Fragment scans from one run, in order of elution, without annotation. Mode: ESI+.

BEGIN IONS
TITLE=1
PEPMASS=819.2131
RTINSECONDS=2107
819.2152 83
817.6378 69
767.5112 44
709.4701 54
665.4436 40
651.4297 54
607.4052 49
593.3883 46
549.3612 57
535.3441 33
505.3356 37
491.3192 46
447.2924 32
433.2769 50
389.2503 41
186.1242 34
175.1331 39
161.1175 36
117.0912 98
115.0756 70
103.0753 100
101.0599 56
99.0803 65
97.0649 37
89.0599 38
81.0310 59
73.0279 38
59.0493 43
END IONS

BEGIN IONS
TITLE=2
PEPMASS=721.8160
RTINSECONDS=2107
721.8179 8
679.4606 6
665.4451 9
621.4185 7
607.4013 10
590.4846 36
589.4810 100
563.3768 9
549.3614 8
506.3383 6
505.3350 9
491.3192 7
447.2920 10
433.2761 6
389.2525 8
375.2349 6
237.1583 6
233.1746 7
208.1372 8
175.1334 7
117.0912 23
115.0760 6
103.0754 10
99.0802 10
89.0596 9
87.0445 6
81.0312 16
59.0490 12
END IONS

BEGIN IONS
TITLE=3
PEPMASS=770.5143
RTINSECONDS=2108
770.5172 100
767.5123 21
723.4860 25
665.4451 30
651.4296 19
607.4023 28
593.3866 21
563.3765 27
549.3610 29
505.3354 27
491.3203 28
447.2926 27
433.2765 30
389.2515 24
375.2358 20
175.1337 26
161.1173 28
117.0911 50
115.0755 37
103.0753 43
101.0964 18
101.0598 29
99.0803 45
89.0599 33
87.0440 24
81.0313 34
73.0284 20
59.0491 31
END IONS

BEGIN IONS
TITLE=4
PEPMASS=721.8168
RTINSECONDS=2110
721.8189 17
679.4587 5
665.4452 5
621.4173 8
607.4038 7
590.4846 26
589.4807 100
563.3752 7
549.3615 5
505.3344 9
491.3203 5
447.2927 8
433.2783 8
402.2588 5
389.2508 8
233.1751 7
186.1241 7
173.1540 5
117.0911 16
115.1123 5
115.0754 6
103.0756 9
101.0961 5
99.0807 8
87.0440 6
81.0312 16
73.0284 5
59.0491 8
END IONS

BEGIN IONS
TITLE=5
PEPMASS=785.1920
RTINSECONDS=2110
785.1929 100
767.5118 14
709.4684 16
665.4447 17
651.4279 15
607.4016 21
593.3873 15
563.3776 13
549.3620 18
505.3350 15
475.3065 14
447.2933 16
389.2505 17
186.1241 16
161.1174 16
147.1019 15
129.0914 19
117.0912 47
115.0758 27
103.0751 38
101.0597 24
99.0804 31
89.0597 29
87.0801 16
87.0442 22
81.0313 28
73.0282 21
59.0489 16
END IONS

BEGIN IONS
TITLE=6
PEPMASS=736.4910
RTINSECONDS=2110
736.4939 100
709.4720 15
665.4457 20
621.4158 19
607.4018 19
563.3735 17
549.3622 23
505.3344 19
491.3199 14
447.2940 22
433.2777 24
402.2589 15
389.2516 25
266.1798 16
208.1374 18
186.1249 21
175.1330 14
147.1019 14
129.0909 16
117.0914 45
115.0752 25
103.0755 33
101.0598 18
99.0805 29
89.0596 26
87.0445 21
81.0309 40
59.0491 21
END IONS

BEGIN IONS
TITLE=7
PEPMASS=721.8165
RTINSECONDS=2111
721.8190 17
679.4592 6
665.4435 7
621.4174 7
607.4040 7
591.4879 5
590.4841 34
589.4806 100
563.3746 6
549.3605 6
505.3343 9
491.3184 7
447.2938 10
433.2776 5
389.2520 9
233.1767 6
208.1372 7
186.1242 7
117.0912 15
115.0751 7
103.0756 10
101.0960 5
101.0595 5
99.0806 13
89.0595 7
87.0440 7
81.0310 14
59.0491 9
END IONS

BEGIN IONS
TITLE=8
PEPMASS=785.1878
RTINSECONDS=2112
785.1927 100
767.5115 15
723.4882 12
709.4716 14
665.4440 16
651.4294 13
607.4022 16
593.3860 12
549.3611 13
505.3344 13
491.3195 15
447.2919 14
433.2768 14
424.2728 13
389.2497 13
161.1171 13
129.0913 15
117.0915 36
115.0756 24
103.0757 31
101.0598 16
99.0803 28
89.0596 27
87.0442 17
85.0646 12
81.0309 25
73.0287 15
59.0492 19
END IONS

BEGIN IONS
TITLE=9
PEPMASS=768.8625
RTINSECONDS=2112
723.4855 48
709.4694 42
679.4601 34
665.4432 58
651.4267 43
621.4167 48
607.4023 47
593.3871 41
563.3754 50
549.3594 69
505.3336 48
491.3184 57
447.2924 58
433.2767 51
389.2507 51
233.1752 45
186.1240 44
175.1325 35
161.1173 40
117.0909 100
115.0758 74
103.0754 87
101.0601 49
99.0803 68
89.0597 47
87.0439 38
81.0309 84
59.0489 45
END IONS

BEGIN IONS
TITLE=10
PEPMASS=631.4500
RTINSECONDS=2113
631.4484 1
629.5235 5
628.5204 7
627.5203 2
566.4713 1
565.4708 6
564.4680 34
563.4647 100
507.3670 1
389.2503 2
375.2509 1
375.2354 1
361.2164 1
309.2789 1
301.2136 2
273.1799 1
117.0906 2
103.0753 2
101.0962 1
101.0703 2
101.0594 2
90.9769 17
87.0434 1
81.0311 2
73.0286 1
END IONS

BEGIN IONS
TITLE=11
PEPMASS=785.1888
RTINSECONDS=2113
785.1916 100
767.5110 11
709.4708 12
665.4454 15
651.4262 12
607.4025 15
593.3864 11
549.3603 16
491.3179 13
433.2773 18
179.1163 12
175.1324 13
161.1168 12
147.1011 12
143.1066 12
129.0910 17
117.0909 35
115.0754 23
103.0754 26
101.0598 19
99.0803 28
89.0595 21
87.0804 12
87.0440 27
85.0647 12
81.0312 26
73.0284 11
59.0490 14
END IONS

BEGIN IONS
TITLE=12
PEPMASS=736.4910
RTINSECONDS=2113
736.4949 100
723.4883 16
709.4719 13
665.4469 18
607.4027 19
563.3753 16
549.3597 17
505.3341 21
491.3188 16
453.2924 13
447.2933 25
433.2773 18
424.2735 13
402.2584 14
208.1375 13
186.1246 16
179.1162 14
147.1010 16
117.0909 39
115.0755 16
103.0756 26
101.0597 22
99.0804 27
89.0599 23
87.0443 18
81.0311 42
73.0284 13
59.0486 15
END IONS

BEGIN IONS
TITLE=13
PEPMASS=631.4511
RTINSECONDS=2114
629.5218 3
628.5215 5
627.5203 1
566.4731 2
565.4727 8
564.4689 32
563.4648 100
505.3352 1
493.3450 1
301.2134 1
117.0920 1
103.0761 2
90.9768 14
81.0306 2
59.0489 1
END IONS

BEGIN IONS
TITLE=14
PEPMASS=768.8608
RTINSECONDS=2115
723.4847 37
709.4714 42
665.4448 45
651.4295 34
621.4166 30
607.4024 49
593.3867 30
563.4648 30
563.3778 40
549.3622 46
505.3331 34
491.3193 45
447.2925 43
433.2771 36
389.2513 43
375.2361 30
233.1749 31
186.1237 31
175.1335 33
161.1168 31
117.0909 100
115.0750 44
103.0754 43
101.0599 43
99.0806 47
87.0440 30
81.0309 54
59.0494 36
END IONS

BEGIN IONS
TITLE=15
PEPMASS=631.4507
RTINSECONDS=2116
629.5251 3
628.5190 4
607.3995 1
566.4732 1
565.4711 8
564.4693 37
563.4655 100
301.2119 2
117.0908 2
103.0753 1
90.9768 12
89.0599 1
81.0313 2
73.0282 1
59.0500 1
END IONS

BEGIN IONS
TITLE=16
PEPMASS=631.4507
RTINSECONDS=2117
629.5241 1
628.5207 4
566.4776 1
565.4713 7
564.4686 39
563.4654 100
301.2124 2
273.1824 1
117.0909 1
90.9767 14
87.0443 1
END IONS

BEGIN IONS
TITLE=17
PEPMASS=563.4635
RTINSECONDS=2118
563.4675 100
561.4863 44
561.3959 34
560.4805 8
525.5676 6
494.3534 14
493.3546 14
480.3343 7
468.3756 12
467.3753 28
449.3220 9
428.2117 6
387.2332 6
331.2108 6
321.1676 10
313.2755 8
271.1494 7
265.1008 6
257.1349 7
246.1703 14
228.1595 9
221.2262 7
128.0123 7
109.1001 13
101.0710 12
69.0696 7
59.0499 11
57.0700 6
END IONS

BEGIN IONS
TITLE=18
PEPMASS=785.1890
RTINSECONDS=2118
785.1920 100
781.5263 10
767.5118 12
723.4876 12
709.4720 10
665.4439 11
607.4040 13
549.3608 17
491.3185 12
447.2929 11
446.2864 10
433.2773 13
208.1378 11
179.1164 9
175.1328 9
147.1025 11
129.0906 11
117.0910 27
115.0757 19
103.0753 24
101.0600 15
99.0801 18
89.0600 23
87.0805 11
87.0438 13
81.0310 24
73.0284 12
59.0492 12
END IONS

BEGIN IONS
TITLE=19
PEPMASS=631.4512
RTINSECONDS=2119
629.5250 2
628.5205 3
627.5181 1
566.4720 1
565.4716 8
564.4683 33
563.4652 100
301.2129 2
273.1816 2
103.0754 1
90.9768 14
END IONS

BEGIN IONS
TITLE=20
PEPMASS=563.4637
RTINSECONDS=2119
563.4640 100
561.5561 6
561.4864 44
561.4237 12
561.3963 25
560.5156 13
527.4384 6
522.3840 7
518.4658 8
494.3544 11
493.3554 8
468.3759 14
467.3699 46
251.0811 8
233.0762 7
227.1256 6
226.9523 7
225.1615 6
211.0936 8
210.1536 6
193.0815 6
118.0987 6
101.0705 14
97.1003 10
90.9761 9
87.0456 6
84.0876 6
71.0872 6
END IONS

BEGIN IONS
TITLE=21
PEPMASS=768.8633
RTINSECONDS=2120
723.4875 51
709.4708 50
665.4453 67
651.4288 38
621.4187 43
607.4021 58
593.3873 40
563.4660 57
563.3790 44
549.3626 62
535.3468 37
505.3344 52
491.3199 40
447.2931 43
433.2766 54
389.2520 38
186.1244 47
175.1334 50
161.1172 37
117.0910 100
115.0752 56
103.0756 67
101.0597 45
99.0804 67
89.0596 46
87.0443 41
81.0309 73
59.0490 52
END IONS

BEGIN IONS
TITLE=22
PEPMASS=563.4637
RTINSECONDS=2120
563.4636 100
561.4871 35
561.3978 29
561.3608 9
560.5197 9
560.4998 5
522.3847 5
520.4528 5
499.3777 6
494.3542 18
493.3403 8
475.2867 6
468.3812 5
467.3754 17
445.3342 5
405.2592 8
359.1675 4
297.3335 5
286.1787 7
282.2794 5
281.2976 6
251.1661 4
239.0872 5
213.1084 4
154.1242 4
101.0690 7
98.9845 4
59.0500 4
END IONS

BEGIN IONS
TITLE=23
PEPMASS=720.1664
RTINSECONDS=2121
679.4584 26
665.4431 32
621.4180 50
607.4033 37
589.4810 100
563.3760 42
549.3624 28
505.3346 47
491.3191 35
453.2930 26
447.2936 46
433.2781 40
424.2712 28
389.2518 42
233.1741 26
208.1384 26
186.1242 33
175.1331 41
161.1169 29
117.0910 71
115.0751 32
103.0755 39
101.0600 34
99.0806 42
89.0595 38
87.0444 31
81.0309 71
59.0490 36
END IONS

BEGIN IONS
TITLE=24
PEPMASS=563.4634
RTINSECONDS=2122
563.4642 100
561.4855 93
561.4021 62
561.3661 19
560.5197 15
560.4729 12
521.3522 11
521.3427 10
493.3486 28
468.3736 10
467.3766 20
405.2698 10
403.4330 10
375.2296 9
331.2148 9
315.1751 10
313.2747 11
253.2722 11
241.1441 9
155.1087 14
102.1274 10
101.0718 31
97.0651 9
93.0710 11
93.0323 11
85.1011 14
83.0844 15
71.0857 25
END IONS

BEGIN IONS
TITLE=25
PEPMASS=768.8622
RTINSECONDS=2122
723.4863 31
709.4724 37
665.4450 51
651.4282 32
621.4203 33
607.4028 73
593.3866 41
563.4659 51
563.3773 42
549.3600 50
505.3350 43
491.3194 45
447.2932 51
433.2774 43
233.1751 34
186.1245 37
179.1171 42
129.0914 31
117.0912 100
115.0756 65
103.0756 62
101.0963 31
101.0599 34
99.0807 63
89.0597 39
87.0441 36
81.0314 63
59.0492 54
END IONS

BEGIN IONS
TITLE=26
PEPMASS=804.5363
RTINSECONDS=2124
804.5381 43
781.5249 32
767.5112 48
723.4890 54
709.4703 40
665.4454 58
651.4305 60
607.4019 61
593.3892 46
563.3760 40
549.3615 69
535.3438 40
505.3357 33
491.3204 53
447.2936 52
433.2770 44
233.1747 36
175.1332 32
117.0911 100
115.0755 81
103.0755 67
101.0596 64
99.0805 70
89.0596 50
87.0806 33
87.0440 32
81.0307 55
59.0488 35
END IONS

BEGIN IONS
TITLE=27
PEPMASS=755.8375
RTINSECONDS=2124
755.8396 32
723.4873 41
709.4700 37
665.4432 49
651.4293 36
621.5053 30
621.4169 44
608.4063 27
607.4028 52
589.4812 27
563.3773 34
549.3615 63
505.3349 44
491.3200 43
447.2934 62
433.2771 56
389.2509 50
233.1755 44
219.1598 46
175.1320 32
117.0915 100
115.0760 61
103.0756 48
101.0593 33
99.0810 49
87.0442 29
81.0313 74
59.0490 39
END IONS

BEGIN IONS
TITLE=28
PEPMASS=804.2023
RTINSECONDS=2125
804.2036 35
767.5146 35
723.4843 43
709.4737 37
665.4460 38
651.4283 46
607.4042 50
563.3759 38
549.3616 50
535.3450 35
505.3329 39
491.3187 42
447.2942 42
433.2778 35
219.1595 33
201.1296 38
186.1242 41
175.1333 43
161.1170 36
117.0913 100
115.0752 88
103.0755 60
101.0600 52
99.0804 84
97.0645 35
87.0440 35
81.0311 51
59.0494 33
END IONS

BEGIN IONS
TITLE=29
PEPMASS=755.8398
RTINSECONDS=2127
723.4824 30
709.4724 31
679.4619 28
665.4434 41
651.4291 38
621.5106 42
621.4150 38
607.4053 59
589.4778 29
563.3776 44
549.3627 60
505.3345 51
491.3212 64
447.2939 56
433.2772 50
389.2506 60
219.1577 28
186.1242 46
117.0913 100
115.0757 77
103.0754 62
101.0595 40
99.0808 64
89.0597 40
87.0808 39
87.0441 31
81.0312 60
59.0494 30
END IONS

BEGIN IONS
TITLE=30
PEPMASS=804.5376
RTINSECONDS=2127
804.5376 40
767.5123 39
723.4855 37
709.4727 30
665.4440 59
651.4303 32
607.4033 60
563.3762 32
549.3616 61
505.3340 36
491.3185 41
447.2934 36
433.2779 39
233.1753 42
208.1378 30
186.1241 33
175.1326 36
117.0911 100
115.0757 74
103.0755 51
101.0599 38
99.0804 65
97.0650 31
89.0597 31
87.0804 32
87.0446 31
81.0312 49
59.0490 41
END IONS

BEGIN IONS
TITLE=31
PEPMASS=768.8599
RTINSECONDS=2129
723.4868 50
709.4717 45
665.4448 59
651.4286 37
621.4201 39
607.4025 53
593.3875 35
563.4647 32
563.3765 43
549.3608 63
505.3344 43
491.3199 41
447.2939 49
433.2777 41
186.1239 40
175.1329 31
161.1175 36
147.1019 32
117.0915 100
115.0753 55
103.0755 67
101.0596 52
99.0806 66
89.0598 42
87.0439 33
81.0312 75
73.0283 33
59.0490 43
END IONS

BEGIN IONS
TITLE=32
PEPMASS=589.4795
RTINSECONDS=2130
589.4814 100
587.5382 13
549.3581 13
521.3832 14
520.3641 8
519.3687 15
507.3669 28
477.3023 8
433.2749 17
389.2522 9
375.2479 18
333.2036 12
313.2767 9
301.2107 20
283.2650 7
277.1766 10
251.1262 15
227.1256 8
217.0804 43
175.1319 8
101.0734 11
101.0606 16
99.0799 8
89.0600 7
87.0444 11
85.1000 8
81.0300 12
73.0287 9
END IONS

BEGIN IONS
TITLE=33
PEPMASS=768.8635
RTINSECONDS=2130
723.4877 41
709.4691 36
665.4458 45
651.4288 32
607.4034 45
593.3862 29
563.3765 44
549.3607 43
505.3351 46
491.3199 47
447.2935 40
433.2757 36
389.2504 34
233.1748 32
186.1239 37
179.1169 31
175.1327 36
161.1176 41
129.0915 31
117.0911 100
115.0752 53
103.0754 70
101.0597 45
99.0802 62
89.0594 41
87.0440 37
81.0310 85
59.0489 42
END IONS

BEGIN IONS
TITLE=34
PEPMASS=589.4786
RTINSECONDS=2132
589.4813 100
587.5408 5
587.3768 4
549.3662 8
521.3827 4
519.3657 10
507.3633 27
491.3189 5
433.2713 4
419.2570 4
312.2958 4
301.2117 16
299.2020 4
279.1909 6
274.1680 4
251.1257 11
217.0816 29
205.1441 4
106.9712 4
101.0717 8
99.0837 4
95.0860 5
90.9764 4
89.0605 6
85.0655 5
83.0856 4
81.0299 9
73.0660 4
END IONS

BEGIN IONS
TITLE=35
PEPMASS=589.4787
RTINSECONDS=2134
589.4807 100
587.5490 6
587.4995 7
586.5027 5
563.3746 6
521.3728 5
508.3717 11
507.3682 35
447.2928 6
389.2489 4
376.2496 5
375.2440 11
313.1983 4
301.2122 33
299.1788 5
283.2607 5
263.1819 5
255.2332 4
251.1244 11
219.1590 5
217.0808 39
209.1169 4
205.1445 7
117.0908 5
106.9712 6
101.0709 9
90.9760 6
81.0313 14
END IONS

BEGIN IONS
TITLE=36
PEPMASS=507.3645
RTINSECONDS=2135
507.3658 100
505.3406 1
443.3105 1
435.3803 1
434.3782 2
420.3658 1
406.3454 1
393.3343 2
392.3318 11
371.1642 1
313.2703 1
252.1286 1
251.1243 2
216.8833 1
214.8914 3
196.1044 1
195.0994 4
133.1007 1
88.0748 1
END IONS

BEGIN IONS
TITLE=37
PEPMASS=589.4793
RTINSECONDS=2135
589.4800 100
587.5034 5
551.4266 4
508.3713 14
507.3663 40
447.2903 5
375.2466 8
361.2199 4
335.2186 4
313.1980 3
301.2131 10
291.1195 3
277.1801 3
251.1257 14
219.1581 6
218.0844 3
217.0810 26
148.1026 3
117.0892 5
106.9719 3
103.0760 5
99.0807 3
90.9754 3
87.0812 5
87.0441 4
85.0649 4
81.0305 4
59.0492 6
END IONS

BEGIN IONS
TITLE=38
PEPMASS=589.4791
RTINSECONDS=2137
589.4803 100
587.5328 2
587.4086 2
549.3567 3
508.3701 8
507.3654 21
457.3156 2
447.2885 3
375.2466 3
375.2333 3
302.2161 4
301.2083 2
277.2116 2
277.1738 2
252.1310 3
251.1261 11
233.1776 2
218.0856 4
217.0813 23
121.1004 2
115.0757 3
106.9721 3
90.9759 4
89.0591 3
88.0751 2
81.0312 7
73.0285 3
69.0688 3
END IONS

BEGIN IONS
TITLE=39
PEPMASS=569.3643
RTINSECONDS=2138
567.4401 12
524.3660 32
523.3622 77
507.3638 99
506.3549 11
505.3485 47
463.3387 27
463.3026 15
450.3279 19
449.3241 29
421.2906 9
408.2787 16
407.2769 100
394.2697 10
351.2134 21
323.1845 10
309.2802 15
309.1673 11
295.1497 10
282.1444 10
267.1191 19
236.8701 12
211.0943 20
211.0590 46
198.0492 24
138.0290 14
101.0727 10
88.0764 11
END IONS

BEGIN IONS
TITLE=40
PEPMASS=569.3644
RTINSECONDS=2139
524.3652 40
523.3605 100
521.3470 11
507.3633 56
506.3570 15
505.3524 35
464.3446 14
463.3393 38
463.3037 24
449.3229 32
408.2810 30
407.2780 52
352.2544 12
351.2126 18
337.1985 11
309.2784 13
295.1544 12
268.1237 17
267.1220 16
253.1030 16
236.8712 12
225.0731 15
211.0942 24
211.0576 55
198.0480 15
138.0290 17
101.0709 19
88.0754 26
END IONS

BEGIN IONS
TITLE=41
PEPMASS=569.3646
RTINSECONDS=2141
524.3642 26
523.3615 100
507.3648 60
505.3507 29
464.3088 8
463.3403 39
463.2991 17
449.3218 27
408.2820 19
407.2788 41
394.2690 9
352.2169 8
351.2484 15
351.2140 10
338.2008 8
323.1834 9
323.1484 16
283.2634 8
281.1360 8
267.1203 14
225.0736 16
212.0620 17
211.0578 55
209.0783 8
198.0500 37
193.0844 9
138.0279 18
88.0759 32
END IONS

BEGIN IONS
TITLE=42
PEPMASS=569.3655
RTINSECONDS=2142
525.3702 9
524.3667 27
523.3618 100
507.3666 83
506.3562 17
505.3521 34
463.3407 28
463.3042 35
450.3293 15
449.3226 47
421.2899 12
408.2825 26
407.2776 94
394.2688 10
351.2132 11
337.1942 14
295.1542 12
267.1197 21
254.1125 10
253.1043 11
225.0741 11
212.0621 12
211.0944 26
211.0583 41
198.0495 55
138.0287 30
101.0718 17
88.0763 24
END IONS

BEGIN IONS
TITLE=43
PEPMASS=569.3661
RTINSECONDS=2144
525.3646 14
524.3644 37
523.3608 100
507.3651 58
506.3521 11
505.3497 25
477.3531 9
464.3366 11
463.3390 30
463.3038 20
450.3274 13
449.3233 32
435.2704 6
408.2814 15
407.2779 83
394.2645 12
351.2164 15
338.2018 6
313.2711 8
295.1509 12
267.1208 11
254.1120 8
211.0936 11
211.0571 65
199.0567 6
198.0508 32
138.0289 11
88.0750 25
END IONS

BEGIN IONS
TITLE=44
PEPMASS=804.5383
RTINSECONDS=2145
804.5402 31
679.4595 28
665.4462 34
651.4291 41
621.4192 26
607.4036 52
593.3884 33
563.3771 27
549.3611 47
535.3437 31
505.3353 32
491.3194 32
447.2937 41
433.2759 37
389.2509 35
233.1756 38
175.1338 35
161.1177 31
117.0913 100
115.0755 64
103.0755 67
101.0597 53
99.0802 75
89.0596 40
87.0807 36
87.0441 31
81.0313 47
59.0489 34
END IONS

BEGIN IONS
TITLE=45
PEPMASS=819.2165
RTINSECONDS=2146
819.2166 100
767.5124 23
723.4856 31
709.4708 30
665.4443 32
651.4294 32
607.4026 40
593.3892 28
563.3782 22
549.3602 30
505.3340 27
491.3188 31
477.3032 22
447.2932 29
433.2766 34
389.2518 22
186.1238 22
179.1155 22
161.1173 23
117.0910 64
115.0758 50
103.0756 50
101.0961 26
101.0601 32
99.0805 58
89.0601 25
81.0311 41
59.0490 23
END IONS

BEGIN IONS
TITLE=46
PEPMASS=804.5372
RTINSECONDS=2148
804.5359 39
767.5119 39
709.4709 47
665.4447 61
651.4265 46
621.4186 37
607.4026 56
593.3887 50
549.3628 59
535.3454 39
491.3192 53
447.2938 53
433.2759 43
389.2518 37
375.2361 41
233.1749 38
186.1250 43
161.1169 50
117.0911 100
115.0752 79
103.0753 91
101.0964 43
101.0599 74
99.0801 82
89.0599 50
87.0441 38
81.0311 79
59.0492 63
END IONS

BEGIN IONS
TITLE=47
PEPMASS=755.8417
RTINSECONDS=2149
723.4867 46
665.4427 56
651.4310 36
607.4031 69
590.4857 33
589.4824 60
563.3771 35
549.3625 63
505.3353 63
491.3217 71
447.2924 51
433.2778 57
389.2521 59
375.2365 31
233.1750 35
208.1375 38
186.1241 52
179.1165 37
175.1338 52
117.0916 100
115.0757 70
103.0758 86
101.0595 38
99.0810 58
87.0808 36
87.0439 41
81.0311 57
59.0493 58
END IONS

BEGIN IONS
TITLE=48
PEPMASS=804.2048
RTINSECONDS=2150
804.2057 30
767.5134 38
723.4860 41
709.4700 54
665.4459 49
651.4277 37
607.4033 51
593.3905 33
549.3621 53
491.3194 57
447.2931 43
433.2769 35
375.2361 34
233.1746 35
208.1374 42
186.1242 31
179.1164 29
175.1340 36
117.0914 100
115.0756 60
103.0759 55
101.0964 40
101.0598 43
99.0808 59
87.0444 30
81.0311 60
73.0284 31
59.0490 34
END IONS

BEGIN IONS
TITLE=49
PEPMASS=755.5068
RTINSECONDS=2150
723.4893 43
709.4713 35
665.4446 45
651.4305 32
607.4043 55
589.4811 65
563.3766 50
549.3626 83
535.3445 32
505.3354 52
491.3180 42
447.2920 65
433.2780 43
389.2517 48
375.2350 31
233.1762 41
186.1242 57
175.1329 34
161.1172 30
117.0914 100
115.0752 66
103.0753 71
101.0596 40
99.0808 70
89.0600 31
81.0308 66
73.0284 30
59.0493 51
END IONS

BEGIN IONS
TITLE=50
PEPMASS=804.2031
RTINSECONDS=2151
804.2050 44
723.4875 51
709.4710 41
665.4462 59
651.4298 40
607.4031 57
593.3855 42
563.3752 46
549.3616 41
535.3464 41
505.3352 41
491.3190 56
447.2932 51
433.2767 52
389.2500 38
233.1753 38
186.1249 46
175.1340 38
161.1169 39
117.0917 100
115.0758 80
103.0755 72
101.0600 55
99.0807 93
89.0596 44
87.0444 41
81.0311 64
59.0490 39
END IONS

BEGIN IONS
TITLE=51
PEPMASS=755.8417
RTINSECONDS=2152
755.8426 40
723.4869 44
709.4747 41
679.4598 39
665.4456 51
621.4191 53
607.4044 59
589.4803 93
563.3784 59
549.3607 67
505.3339 60
491.3186 52
447.2938 41
433.2792 39
389.2488 48
375.2340 39
237.1586 33
233.1752 39
208.1381 36
186.1243 60
117.0913 100
115.0751 56
103.0751 64
101.0595 34
99.0804 50
81.0314 69
73.0281 33
59.0490 43
END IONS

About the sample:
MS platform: maXis
Run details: run type: blank
Data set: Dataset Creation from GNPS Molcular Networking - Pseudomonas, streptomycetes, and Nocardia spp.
